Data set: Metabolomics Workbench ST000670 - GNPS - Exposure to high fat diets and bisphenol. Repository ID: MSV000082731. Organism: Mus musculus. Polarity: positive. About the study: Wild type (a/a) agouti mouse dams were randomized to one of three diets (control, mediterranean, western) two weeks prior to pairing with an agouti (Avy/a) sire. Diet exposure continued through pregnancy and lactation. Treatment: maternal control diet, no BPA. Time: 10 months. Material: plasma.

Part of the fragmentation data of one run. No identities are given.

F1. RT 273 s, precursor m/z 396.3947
strong (>30%): 59.0625
medium (5-30%): 338.3423 344.3494 362.3371 396.3950
weak (<5%): 101.0640 321.3289 327.0754 341.3024 376.2990

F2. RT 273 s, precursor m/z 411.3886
strong (>30%): 338.3419 396.3965
medium (5-30%): 74.0619 123.1121 191.1821 303.3045 321.3133 344.3496 362.3292 376.2954 396.2521 396.2737 396.3225 411.3874

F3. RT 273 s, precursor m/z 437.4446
strong (>30%): 100.1137 149.0228 150.0281 338.3448 392.2871 435.3504 435.4040
medium (5-30%): 153.0541 167.0316 231.1801 395.3013 396.3855 425.2951 435.4202

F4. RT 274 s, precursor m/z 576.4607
strong (>30%): 338.3472 352.2530 437.3117 576.4615
medium (5-30%): 150.0334 392.2914 394.2952 395.3102 435.3434 435.4010 437.1912 558.4617 559.3478 559.4677

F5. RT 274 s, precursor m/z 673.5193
strong (>30%): 184.0732 673.5258
medium (5-30%): 124.9985 334.2411 576.4589
weak (<5%): 221.1559 352.2464 395.2960 437.2962 479.0805 523.1262 558.4435 559.4579 559.4780

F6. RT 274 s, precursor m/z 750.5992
strong (>30%): 344.3502 413.2667
medium (5-30%): 681.6851 750.5965
weak (<5%): 673.5222

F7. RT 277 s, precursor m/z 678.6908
strong (>30%): 338.3421 339.3451 340.3486 341.3522 678.6833
medium (5-30%): 303.3064 304.3070 321.3144 322.3179 323.3210 341.0940 618.1813
weak (<5%): 305.3125 324.3254

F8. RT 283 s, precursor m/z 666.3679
strong (>30%): 621.3102 666.3682
medium (5-30%): 453.1227 509.1854 565.2477
weak (<5%): 223.0520 271.2058 279.1149 335.1767 433.1526

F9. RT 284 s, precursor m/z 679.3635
strong (>30%): 679.3646
medium (5-30%): 59.0631 621.3110 666.3677
weak (<5%): 223.0523 335.1771 433.1552 453.1231 509.1865 565.2473 677.1883

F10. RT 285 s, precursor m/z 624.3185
strong (>30%): 624.3198
medium (5-30%): 511.1928 512.1945 567.2555 568.2563 594.4493
weak (<5%): 184.0747 223.0533 224.0565 280.1182 281.1229 455.1287 456.1318 576.4394

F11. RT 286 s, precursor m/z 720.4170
strong (>30%): 624.3200 720.4147
medium (5-30%): 100.1127 511.1913 512.1936 568.2601 621.3118
weak (<5%): 455.1248 456.1324 509.1853 510.1859 567.2543 623.3124 696.2777

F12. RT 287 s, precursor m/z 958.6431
strong (>30%): 621.3107 958.6439
medium (5-30%): 509.1846 565.2468 722.4286

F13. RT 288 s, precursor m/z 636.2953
strong (>30%): 510.1883 566.2499 566.4548
medium (5-30%): 223.0532 224.0556 279.1154 453.1239 454.1260 509.1855 565.2499 570.2469 619.2989 621.3110 626.3043

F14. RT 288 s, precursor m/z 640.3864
strong (>30%): 623.3161
medium (5-30%): 510.1896 511.1925 567.2552
weak (<5%): 336.1813 337.1836 454.1260 455.1293 566.2519 622.3133

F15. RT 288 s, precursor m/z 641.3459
strong (>30%): 624.3202
medium (5-30%): 510.1877 511.1912 512.1941 567.2518 568.2561 623.3159 641.3458
weak (<5%): 280.1183 454.1259 455.1281 456.1324

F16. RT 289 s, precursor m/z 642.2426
strong (>30%): 624.3180 625.3212
medium (5-30%): 455.1266 456.1312 511.1902 512.1942 567.2537 568.2570 569.2591
weak (<5%): 336.1804 337.1797 510.1859 513.1945 623.3190

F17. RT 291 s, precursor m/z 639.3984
strong (>30%): 510.1885 566.2512 622.3118
medium (5-30%): 336.1812 453.1227 454.1267 509.1853 565.2480
weak (<5%): 223.0520 272.2092 279.1147 280.1181 335.1776 621.3104

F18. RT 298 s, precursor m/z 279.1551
strong (>30%): 98.9768 149.0231 195.0155 219.0559
medium (5-30%): 116.9839 134.9935 159.0325 177.0086 177.0434 195.0540 196.9201 201.0451 237.0274 237.0639

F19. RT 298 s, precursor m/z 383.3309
strong (>30%): 279.0958 383.3304
medium (5-30%): 81.0744 149.0227 195.0184 195.0527 219.0589 237.0355 237.0671 338.3387
weak (<5%): 157.1033 157.1183 279.1764 338.3524

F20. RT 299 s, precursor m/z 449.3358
strong (>30%): 59.0626 413.2651
medium (5-30%): 279.1578 385.3539 391.2893 403.3591 417.3693 419.3143 427.3533 436.3374 436.3533 445.3697 445.4121 449.3347

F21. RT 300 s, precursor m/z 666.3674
strong (>30%): 621.3116 643.2925 666.3675
medium (5-30%): 557.1653 565.2506 616.1794 626.4160
weak (<5%): 458.4223 509.1862 643.4312

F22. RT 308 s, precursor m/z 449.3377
strong (>30%): 59.0620 449.3356
medium (5-30%): 289.2942 393.3214 445.3687
weak (<5%): 231.1326 307.3010 393.2928 445.2371

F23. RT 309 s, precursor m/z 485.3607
strong (>30%): 458.4206 485.3610
medium (5-30%): 174.1484 325.3116
weak (<5%): 156.1364 425.3423 441.3837

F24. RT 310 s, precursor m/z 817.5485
strong (>30%): 184.0733 675.5421 817.5464
medium (5-30%): 219.1741 576.2698 616.1766 632.3318 688.3939 744.4544
weak (<5%): 163.1107 617.1833 675.4255 800.5272

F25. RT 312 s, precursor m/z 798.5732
strong (>30%): 638.4518 697.5253 798.5635
medium (5-30%): 149.0216 184.0729 391.2836 514.4592 780.5569
weak (<5%): 167.0336 656.1707

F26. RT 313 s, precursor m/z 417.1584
strong (>30%): 350.3404 353.3589 417.1587
medium (5-30%): 147.1180 285.2758 353.2325 353.3201 353.3387
weak (<5%): 83.0527 350.3709 353.1821

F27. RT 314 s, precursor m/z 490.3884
strong (>30%): 100.1147 391.2883 417.1592 436.3446 487.2333 487.3607 490.3883
medium (5-30%): 147.0229 149.0239 165.0311 279.1589 361.0946 417.2121 487.2595

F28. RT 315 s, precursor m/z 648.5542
strong (>30%): 355.2635 373.2753 391.2846 571.3734 630.4487
medium (5-30%): 608.4672 648.5580
weak (<5%): 337.2532 425.4009 590.4567 613.5262 630.2046 631.5325

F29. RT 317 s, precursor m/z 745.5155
strong (>30%): 664.4663 723.5399
medium (5-30%): 540.4736 713.4890 745.5188

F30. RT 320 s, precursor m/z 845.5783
strong (>30%): 845.5792
medium (5-30%): 219.1741 564.3438 817.5482
weak (<5%): 217.1578 260.1655 346.1770 632.3334 688.3962 782.5073

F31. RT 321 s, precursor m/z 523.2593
strong (>30%): 159.0808 523.2610
medium (5-30%): 117.0662 131.0844 133.0663 145.0648 159.0190 215.0849
weak (<5%): 121.0632 131.0463 144.0582 215.1113 253.1229 253.1401

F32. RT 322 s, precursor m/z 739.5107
strong (>30%): 707.5640 739.5126
medium (5-30%): 524.4997 625.5150 648.4937 680.4415
weak (<5%): 162.9546 500.4863 503.2938 518.5054 556.4472 616.1760 707.3870 707.4288

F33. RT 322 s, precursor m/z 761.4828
strong (>30%): 219.1741 739.5106
medium (5-30%): 184.0717 556.4517 632.3346 680.4365 688.3912 707.5645 761.4811
weak (<5%): 614.1810 648.4895 703.5612 723.5383 744.4557

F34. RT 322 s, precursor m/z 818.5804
strong (>30%): 219.1741 220.1774 565.3466 689.3997 783.5131
medium (5-30%): 217.1580 346.1767 347.1788 564.3428 632.3331 633.3367 688.3992 739.5081 745.4610

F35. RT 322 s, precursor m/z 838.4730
strong (>30%): 818.5521 838.4767
medium (5-30%): 219.1744 220.1779 346.1777 564.3435 565.3442 632.3306 633.3369 689.4033 783.5110
weak (<5%): 217.1587 688.3942 745.4626

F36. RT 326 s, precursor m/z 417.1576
strong (>30%): 366.3734
medium (5-30%): 331.3359 340.3570 349.3480 417.1604
weak (<5%): 170.1520 226.2412 265.2410 268.2655 279.0905 335.1845 362.3247 366.1797 366.2064

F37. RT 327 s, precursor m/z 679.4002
strong (>30%): 653.4421 670.4674 679.3930
medium (5-30%): 621.3441 643.3243
weak (<5%): 59.0631 119.0853 340.3595 385.2975 519.3683 533.3514 619.2028

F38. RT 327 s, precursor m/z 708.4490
strong (>30%): 184.0732 701.5592
medium (5-30%): 708.4461
weak (<5%): 88.1131 653.4362 698.4938

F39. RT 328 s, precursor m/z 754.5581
strong (>30%): 184.0729 711.4928
medium (5-30%): 528.4792 701.5592
weak (<5%): 652.4733 708.4218 708.4490 711.7267

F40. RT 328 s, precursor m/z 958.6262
strong (>30%): 711.4958 754.5381 958.6313
medium (5-30%): 184.0728 701.5652 800.4977
weak (<5%): 59.0627 219.1737 524.2736 711.5526

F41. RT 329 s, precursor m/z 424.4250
strong (>30%): 59.0631 352.3553 388.3517
medium (5-30%): 159.0993 175.1043 411.4261 411.4341
weak (<5%): 352.3771 411.2586

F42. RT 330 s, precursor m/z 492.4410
strong (>30%): 429.3718 469.3629 492.4393
medium (5-30%): 102.1276 165.0915 447.3455 478.3927
weak (<5%): 149.0188 363.1705 469.3156 475.2967

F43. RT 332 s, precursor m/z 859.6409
strong (>30%): 413.2665 859.6408
medium (5-30%): 469.3307 469.3659 798.5626
weak (<5%): 184.0735 391.2854

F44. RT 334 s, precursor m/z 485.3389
strong (>30%): 264.2718 391.2791 436.3374 464.4465 482.3705 485.3440
medium (5-30%): 59.0642 173.0543 252.2668 279.1588 282.2789 283.1783 383.3288 482.4501

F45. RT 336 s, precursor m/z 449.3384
strong (>30%): 59.0622 400.3545
weak (<5%): 149.0234 234.2069 350.3478 382.3214 383.2686 383.3170 400.2792 431.3811

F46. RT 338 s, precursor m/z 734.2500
strong (>30%): 616.1769 730.5374
medium (5-30%): 184.0731 572.5244 674.2310
weak (<5%): 554.5132 656.1702

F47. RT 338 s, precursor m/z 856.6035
strong (>30%): 616.1785 730.5405 734.5720
medium (5-30%): 184.0730 554.5124 572.5269 578.5189 579.5269 656.1691 674.2322 676.2349 734.1398 734.2527 755.5353

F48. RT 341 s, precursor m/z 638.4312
strong (>30%): 383.1421 439.2031 495.2682 551.3275 621.3094 638.4300
medium (5-30%): 88.1126 327.0784 509.1939 565.2496 568.3530
weak (<5%): 453.1203 568.3752

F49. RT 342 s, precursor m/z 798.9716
strong (>30%): 184.0727 219.1738 752.5182 784.5786
medium (5-30%): 149.0228 391.2857 569.4548 693.4480 731.5355 784.5280
weak (<5%): 167.0336 185.0768 392.2829 740.5111

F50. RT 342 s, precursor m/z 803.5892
strong (>30%): 219.1747 220.1782
medium (5-30%): 221.1805 786.5333
weak (<5%): 620.4716 730.4680 744.4658

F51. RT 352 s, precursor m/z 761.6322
strong (>30%): 184.0735 703.5748 756.5529
weak (<5%): 124.9996

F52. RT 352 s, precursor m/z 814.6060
strong (>30%): 756.5547
medium (5-30%): 184.0732 703.5756 814.6039
weak (<5%): 761.5879

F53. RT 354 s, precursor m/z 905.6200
strong (>30%): 627.5368 628.5403
medium (5-30%): 888.5708
weak (<5%): 341.3056 342.3090

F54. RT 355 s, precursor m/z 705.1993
strong (>30%): 184.0739
medium (5-30%): 185.0766 186.0779
weak (<5%): 124.9996 703.5760

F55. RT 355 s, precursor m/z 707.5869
strong (>30%): 184.0734 705.5812 707.5876
medium (5-30%): 185.0768 186.0777 704.5771
weak (<5%): 187.0805 687.5729

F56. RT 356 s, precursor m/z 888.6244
strong (>30%): 542.4902 666.4814 725.5562 830.5687
medium (5-30%): 184.0729 627.5333 628.5379 888.6180

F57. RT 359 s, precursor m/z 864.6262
strong (>30%): 806.5707
medium (5-30%): 184.0732 645.4858 769.4805 828.5507 864.6233

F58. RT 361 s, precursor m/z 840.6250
strong (>30%): 782.5687
medium (5-30%): 184.0727 768.5523 840.6182

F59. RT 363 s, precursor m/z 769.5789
strong (>30%): 184.0733 744.5542
medium (5-30%): 185.0765
weak (<5%): 709.5803

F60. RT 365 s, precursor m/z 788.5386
strong (>30%): 758.5610
medium (5-30%): 184.0735 185.0759 647.5044
weak (<5%): 186.0799 502.3295 599.5029 605.5112 729.4989 729.5912

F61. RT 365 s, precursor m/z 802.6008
strong (>30%): 788.5754 802.5941
medium (5-30%): 184.0728 219.1739 619.4675 647.5070 743.4640 758.5595
weak (<5%): 220.1776 502.3325 599.5078 603.5321 605.5098 744.5522

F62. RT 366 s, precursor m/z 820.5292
strong (>30%): 184.0736 807.5722 820.5251
medium (5-30%): 185.0764 761.4487
weak (<5%): 806.5743

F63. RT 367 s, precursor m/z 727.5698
strong (>30%): 725.5543 727.5726
medium (5-30%): 542.4906 544.5065 666.4827 668.4993
weak (<5%): 119.0851 146.9817 369.3539 667.4972 682.4742

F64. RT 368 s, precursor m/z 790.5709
strong (>30%): 732.5567 756.5536 779.5391 790.5788
medium (5-30%): 184.0731 369.3523 404.3868 596.4722 720.4713 779.6147
weak (<5%): 574.4962 595.4766 731.4678 757.5521

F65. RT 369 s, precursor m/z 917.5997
strong (>30%): 219.1736 629.5504 799.5122 828.5518 906.5444 917.6006
medium (5-30%): 217.1590 346.1783 564.3409 645.4848 769.4776 806.5681 889.5864 906.6058

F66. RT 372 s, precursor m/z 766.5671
strong (>30%): 766.5753
medium (5-30%): 184.0725 581.5396
weak (<5%): 579.5400 580.5363 625.5144 732.5529 733.5575

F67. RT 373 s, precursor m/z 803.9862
strong (>30%): 184.0732 621.4851 745.4781 766.5753 782.5682 783.5734 784.5766
medium (5-30%): 185.0760 581.5429 599.5020
weak (<5%): 146.9812 758.5724 785.5729

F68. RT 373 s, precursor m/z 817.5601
strong (>30%): 804.5512
medium (5-30%): 184.0731 621.4858 745.4804 759.5735 782.5710 783.5727 784.5739 806.5693 807.5721 808.5769
weak (<5%): 185.0760 769.4761 785.5754

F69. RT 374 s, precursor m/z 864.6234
strong (>30%): 806.5698 817.5918
medium (5-30%): 184.0724 526.3287 759.5698 782.5784 783.5767 784.5786 804.5487 864.6188
weak (<5%): 785.5793 807.5721 828.5450 834.5941

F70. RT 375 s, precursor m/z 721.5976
strong (>30%): 184.0733 717.5909
weak (<5%): 125.0013 185.0758 186.0769 699.5806

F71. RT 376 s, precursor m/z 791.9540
strong (>30%): 184.0732 782.5688 783.5721 784.5751
weak (<5%): 185.0758 758.5721 789.5752 790.0445

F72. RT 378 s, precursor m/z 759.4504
strong (>30%): 184.0732
medium (5-30%): 125.0002 184.9599 185.0755 757.1435
weak (<5%): 86.0977 184.8506 184.8641 496.3392 497.3439 576.5076

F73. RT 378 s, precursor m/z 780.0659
strong (>30%): 184.0734 759.5723
medium (5-30%): 185.0758 597.4850 721.4782 758.5693 760.5738
weak (<5%): 124.9996 575.5013

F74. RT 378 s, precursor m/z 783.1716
strong (>30%): 184.0735
medium (5-30%): 125.0001 185.0760 781.0665
weak (<5%): 86.0976 184.9608

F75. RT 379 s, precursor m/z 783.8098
strong (>30%): 184.0731
medium (5-30%): 124.9999 185.0757 781.0639
weak (<5%): 86.0975 184.9605

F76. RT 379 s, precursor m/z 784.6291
strong (>30%): 184.0734 185.0764
medium (5-30%): 186.0779 782.0630
weak (<5%): 124.9998

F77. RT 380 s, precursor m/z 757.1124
strong (>30%): 579.5328
medium (5-30%): 184.0725 751.5505
weak (<5%): 327.2902 577.7010

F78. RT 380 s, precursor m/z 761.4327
strong (>30%): 184.0738 185.0764
medium (5-30%): 186.0778
weak (<5%): 124.9997 187.0804 759.1431

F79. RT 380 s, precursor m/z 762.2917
strong (>30%): 184.0733 185.0761 186.0775
medium (5-30%): 187.0795 760.5790
weak (<5%): 125.0005 760.1445

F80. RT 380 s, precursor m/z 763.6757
strong (>30%): 184.0725 185.0765 186.0776 761.5770
medium (5-30%): 187.0797 579.5338 623.5081
weak (<5%): 188.0825 759.5817 760.1487

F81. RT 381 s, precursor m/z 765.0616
strong (>30%): 579.5337 580.5378 623.5016 624.5053
weak (<5%): 748.5544

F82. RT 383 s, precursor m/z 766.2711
strong (>30%): 579.5349 580.5378 581.5413
medium (5-30%): 184.0728 624.5041 625.5161 758.5692
weak (<5%): 749.5555

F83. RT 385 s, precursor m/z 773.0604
strong (>30%): 599.5033 740.5229
medium (5-30%): 313.2738
weak (<5%): 184.0726

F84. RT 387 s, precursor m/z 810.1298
strong (>30%): 184.0738
medium (5-30%): 185.0764 186.0777 790.5591
weak (<5%): 124.9995 807.9944

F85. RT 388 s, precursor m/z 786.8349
strong (>30%): 184.0733 185.0763
medium (5-30%): 186.0777 784.0709
weak (<5%): 124.9997 784.5828

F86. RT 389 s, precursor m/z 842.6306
strong (>30%): 184.0731 784.5853 811.5944 842.6291

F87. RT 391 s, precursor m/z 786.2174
strong (>30%): 184.0736
medium (5-30%): 185.0765 186.0779 784.0698
weak (<5%): 124.9998 746.5701

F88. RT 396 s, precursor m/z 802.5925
strong (>30%): 184.0733 782.5683
medium (5-30%): 784.6080 802.5977
weak (<5%): 264.2675 622.5524

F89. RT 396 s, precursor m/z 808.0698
strong (>30%): 184.0730
medium (5-30%): 124.9998 184.9602 185.0656 805.9966
weak (<5%): 86.0976 184.8506 184.8631 185.1666 496.3396 552.3444 625.5165

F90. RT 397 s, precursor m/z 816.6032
strong (>30%): 184.0732 808.5847
medium (5-30%): 758.5691

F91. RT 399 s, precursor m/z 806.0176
strong (>30%): 184.0730 792.5887
medium (5-30%): 623.4996 734.5712 747.4924 784.5865 785.5876 786.5906
weak (<5%): 601.5147 651.5373 758.5721 759.5743 803.9849
